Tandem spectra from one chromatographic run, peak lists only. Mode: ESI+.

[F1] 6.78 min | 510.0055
507.508 Th / 100 | 498.121 Th / 34 | 486.810 Th / 34 | 482.868 Th / 28 | 444.983 Th / 34
442.480 Th / 32 | 426.792 Th / 45 | 423.320 Th / 26 | 404.828 Th / 44 | 378.924 Th / 41
334.893 Th / 29 | 326.908 Th / 29 | 320.923 Th / 27 | 99.985 Th / 27

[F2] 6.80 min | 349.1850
349.183 Th / 100 | 347.204 Th / 27 | 333.209 Th / 18 | 332.980 Th / 13 | 330.383 Th / 20
322.875 Th / 12 | 320.913 Th / 17 | 307.930 Th / 25 | 303.076 Th / 21 | 300.887 Th / 20
293.872 Th / 27

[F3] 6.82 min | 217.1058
217.107 Th / 100 | 175.070 Th / 21 | 163.147 Th / 20 | 105.035 Th / 19

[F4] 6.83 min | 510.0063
508.154 Th / 60 | 507.994 Th / 31 | 507.505 Th / 100 | 498.508 Th / 33 | 489.769 Th / 29
489.035 Th / 26 | 459.810 Th / 70 | 459.333 Th / 38 | 452.781 Th / 24 | 450.815 Th / 34
440.843 Th / 36 | 342.815 Th / 48 | 340.930 Th / 21 | 112.108 Th / 44

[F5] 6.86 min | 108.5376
92.126 Th / 55 | 79.016 Th / 100

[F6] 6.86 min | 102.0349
97.996 Th / 50 | 97.034 Th / 100 | 88.021 Th / 97

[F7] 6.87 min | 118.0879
118.087 Th / 100 | 100.998 Th / 19 | 100.017 Th / 21

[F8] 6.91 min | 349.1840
349.181 Th / 100 | 338.894 Th / 29 | 331.297 Th / 55 | 331.081 Th / 20 | 313.212 Th / 32
307.251 Th / 19 | 307.099 Th / 23 | 300.912 Th / 18 | 289.256 Th / 24 | 278.996 Th / 15
276.873 Th / 23 | 235.077 Th / 16 | 101.061 Th / 39 | 89.061 Th / 23

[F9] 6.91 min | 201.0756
201.074 Th / 100 | 159.970 Th / 21

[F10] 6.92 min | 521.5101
516.514 Th / 76 | 511.524 Th / 32 | 510.008 Th / 36 | 507.497 Th / 100 | 498.495 Th / 95
483.805 Th / 45 | 474.814 Th / 25 | 452.779 Th / 23 | 404.498 Th / 28 | 358.860 Th / 44
349.894 Th / 29 | 333.909 Th / 49 | 301.055 Th / 34 | 297.950 Th / 56

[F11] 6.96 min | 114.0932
114.092 Th / 100

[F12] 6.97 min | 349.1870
349.187 Th / 100 | 347.204 Th / 20 | 345.397 Th / 13 | 338.038 Th / 20 | 331.939 Th / 8
331.303 Th / 24 | 313.197 Th / 20 | 308.904 Th / 16 | 302.910 Th / 20 | 251.976 Th / 28
200.004 Th / 17

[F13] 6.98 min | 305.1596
305.160 Th / 100 | 303.115 Th / 5 | 287.962 Th / 5 | 246.085 Th / 6

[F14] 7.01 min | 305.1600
305.158 Th / 100 | 288.892 Th / 8 | 285.286 Th / 7 | 282.911 Th / 7 | 276.035 Th / 12
263.908 Th / 8

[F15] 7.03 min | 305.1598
305.159 Th / 100 | 295.896 Th / 15 | 289.094 Th / 3 | 287.999 Th / 9 | 286.883 Th / 9
286.283 Th / 9 | 262.101 Th / 7 | 234.882 Th / 10 | 227.983 Th / 8 | 225.087 Th / 8
220.943 Th / 11 | 171.017 Th / 8

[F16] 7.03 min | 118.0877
118.088 Th / 100 | 118.035 Th / 15

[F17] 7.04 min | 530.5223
509.742 Th / 35 | 498.498 Th / 35 | 468.824 Th / 30 | 458.819 Th / 58 | 443.839 Th / 36
389.850 Th / 33 | 372.892 Th / 46 | 363.338 Th / 27 | 348.856 Th / 41 | 325.108 Th / 30
321.010 Th / 29 | 306.992 Th / 100 | 292.853 Th / 39 | 184.956 Th / 43

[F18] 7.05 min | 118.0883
118.086 Th / 100 | 118.037 Th / 17

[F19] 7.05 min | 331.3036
331.301 Th / 100 | 313.289 Th / 18 | 294.986 Th / 6 | 288.137 Th / 16 | 272.889 Th / 13
271.265 Th / 16 | 259.210 Th / 10 | 248.889 Th / 34 | 226.936 Th / 26 | 191.081 Th / 33
99.063 Th / 32

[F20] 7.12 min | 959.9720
959.958 Th / 100 | 958.006 Th / 13 | 956.912 Th / 7 | 901.910 Th / 17 | 893.651 Th / 34
886.609 Th / 17 | 836.016 Th / 21 | 831.595 Th / 10 | 812.627 Th / 17 | 806.626 Th / 17
714.087 Th / 24 | 700.597 Th / 20 | 684.846 Th / 24 | 605.698 Th / 25

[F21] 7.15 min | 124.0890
124.196 Th / 5 | 124.087 Th / 100 | 124.037 Th / 21 | 123.072 Th / 11

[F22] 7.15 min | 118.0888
118.090 Th / 100 | 99.713 Th / 6

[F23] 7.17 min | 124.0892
124.087 Th / 100 | 107.089 Th / 7 | 88.023 Th / 8

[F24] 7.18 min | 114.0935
114.091 Th / 100 | 107.079 Th / 5 | 97.062 Th / 21

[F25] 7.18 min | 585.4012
585.396 Th / 100 | 566.792 Th / 14 | 541.270 Th / 4 | 529.292 Th / 12 | 502.986 Th / 10
468.323 Th / 10 | 450.815 Th / 8 | 400.875 Th / 13 | 338.381 Th / 3 | 311.295 Th / 12
286.828 Th / 18 | 82.946 Th / 20

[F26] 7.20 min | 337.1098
337.105 Th / 100 | 298.851 Th / 17 | 295.206 Th / 24 | 293.191 Th / 20 | 278.240 Th / 14
266.928 Th / 9 | 224.889 Th / 17 | 192.887 Th / 5

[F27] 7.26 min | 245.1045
233.167 Th / 63 | 229.221 Th / 51 | 227.093 Th / 29 | 221.153 Th / 100 | 203.139 Th / 47
189.213 Th / 7 | 188.235 Th / 6 | 170.982 Th / 34 | 124.084 Th / 15 | 77.970 Th / 9

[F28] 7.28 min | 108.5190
108.517 Th / 100 | 103.778 Th / 11 | 101.443 Th / 14 | 91.216 Th / 6 | 89.961 Th / 43

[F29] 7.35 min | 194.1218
194.119 Th / 100 | 174.981 Th / 28 | 169.960 Th / 20 | 154.967 Th / 24

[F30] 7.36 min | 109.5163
100.028 Th / 42 | 97.030 Th / 100 | 89.008 Th / 76

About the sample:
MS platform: maXis
Run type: pooled QC
Method: C18 reverse phase, ESI positive, maXis
Dataset: Shiseido skin samples
Accession: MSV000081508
